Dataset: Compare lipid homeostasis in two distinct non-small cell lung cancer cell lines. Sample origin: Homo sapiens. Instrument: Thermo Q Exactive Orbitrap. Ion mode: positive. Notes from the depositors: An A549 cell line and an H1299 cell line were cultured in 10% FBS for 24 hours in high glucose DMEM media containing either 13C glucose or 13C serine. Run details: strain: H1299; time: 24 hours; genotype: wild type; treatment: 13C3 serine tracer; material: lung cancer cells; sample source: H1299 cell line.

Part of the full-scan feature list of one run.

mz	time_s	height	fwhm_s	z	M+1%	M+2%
371.3233	385	1.5e7	5	1	18	2
349.1806	387	4.4e6	8	1	19	4
344.2254	387	4.2e6	6	1	18	4
468.3084	391	2.2e6	5	1	24	3
345.1848	392	4.8e6	5	1	26	3
494.3241	394	2.0e6	6	1	28	4
332.3312	396	2.6e7	9	1	26	3
487.3556	405	1.9e6	6	1	25	4
494.3242	406	2.7e6	8	1	27	4
358.2410	410	3.2e6	7	1	20	4
363.1963	410	2.8e6	8	1	21	5
403.2326	411	2.5e6	5	1	21	3
544.3399	416	2.2e6	6	1	31	5
487.3556	417	1.7e7	6	1	25	4
509.3375	417	3.1e6	5	1	24	3
666.4343	418	4.6e6	6	1	38	10
332.3209	418	1.9e6	6	1	21	-
574.3400	419	6.4e6	5	1	27	6
614.3325	419	2.4e6	5	1	29	5
592.3506	419	1.9e6	5	1	30	6
517.3298	421	9.7e6	6	1	25	4
326.3781	421	2.6e6	8	1	24	3
539.3117	421	2.1e6	6	1	24	4
307.3335	422	8.4e6	7	1	18	2
289.3230	422	6.7e6	7	1	19	1
502.2929	422	2.3e6	5	1	30	18
445.3085	423	6.9e6	6	1	22	3
300.2896	424	1.8e6	7	1	25	17
520.3399	426	4.7e6	6	1	28	4
512.4159	426	1.9e6	5	1	28	5
544.3399	426	3.5e6	5	1	29	5
486.3239	428	5.1e6	6	1	25	4
504.3344	428	3.4e6	6	1	25	4
526.3163	428	3.4e6	5	1	23	4
468.3133	428	2.6e6	5	1	23	3
332.3208	428	1.9e6	5	1	20	3
502.2928	432	4.3e6	6	1	29	14
526.2932	432	2.0e6	5	1	33	13
468.3895	432	1.8e6	6	1	24	3
496.3399	433	1.5e7	5	1	27	4
518.3219	433	2.4e6	6	1	25	3
309.3492	434	1.0e7	7	1	20	2
311.1793	445	2.0e6	9	1	26	4
496.3401	447	9.4e7	5	1	27	4
518.3218	447	1.8e7	6	1	27	4
522.3555	449	1.2e7	6	1	30	5
544.3375	449	2.1e6	6	1	28	6
360.3624	453	2.4e6	10	1	25	-
315.1745	455	4.3e7	5	1	25	3
337.1561	455	6.7e6	6	1	25	3
522.3556	462	2.0e7	6	1	29	5
544.3375	462	4.1e6	6	1	28	4
515.3872	463	3.2e6	6	1	26	4
480.3086	469	2.8e6	6	1	33	26
473.3398	470	2.1e6	6	1	22	3
650.4392	471	2.6e6	11	1	33	7
379.2379	472	4.3e6	6	1	26	3
250.0863	472	2.9e6	6	1	18	1
362.2113	472	1.9e6	6	1	29	3
420.3313	473	3.0e7	6	1	25	3
403.3053	473	5.4e6	6	1	23	3
425.2868	473	2.1e6	6	1	23	-
602.3711	475	3.2e6	6	1	29	5
417.3364	476	2.3e6	6	1	29	4
482.3612	478	2.8e6	7	1	26	-
515.3867	478	3.2e7	6	1	28	5
537.3685	478	6.2e6	6	1	27	5
545.3607	478	3.8e6	6	1	26	5
473.3398	484	1.5e7	5	1	24	4
495.3217	484	3.6e6	6	1	24	4
514.3551	486	2.2e6	6	1	25	4
532.3657	486	1.8e6	6	1	24	5
301.2113	488	3.2e6	7	1	17	-
371.1013	489	2.0e6	7	-	-	-
688.4998	492	2.1e6	5	1	44	10
524.3710	496	4.9e6	6	1	28	4
637.3055	505	2.4e7	5	1	36	8
654.3320	505	2.3e7	5	1	36	7
659.2869	505	4.0e6	5	1	36	7
256.2634	506	3.9e6	5	1	17	1
353.2661	510	2.4e6	5	1	20	2
313.2735	511	3.1e6	5	1	20	2
524.3712	512	3.8e7	6	1	30	5
546.3529	512	7.8e6	5	1	31	4
482.3242	518	2.5e6	6	1	34	-
353.2662	522	8.5e6	6	1	21	2
331.2842	522	7.8e6	6	1	22	2
313.2736	522	7.8e6	6	1	20	2
357.2999	539	3.8e6	4	1	23	2
379.2818	539	3.4e6	4	1	23	2
371.3156	540	4.6e6	151	-	-	-
543.4192	546	1.3e7	6	1	30	6
565.4008	546	2.7e6	6	1	32	5
628.1958	548	2.3e6	6	1	58	37
501.3722	552	4.8e6	6	1	28	5
657.2349	598	3.4e6	5	1	29	7
702.2151	604	2.5e6	6	1	66	53
803.5448	623	2.2e6	4	1	52	15
522.4725	651	2.7e6	9	1	33	5
776.2316	654	3.0e6	6	1	70	55
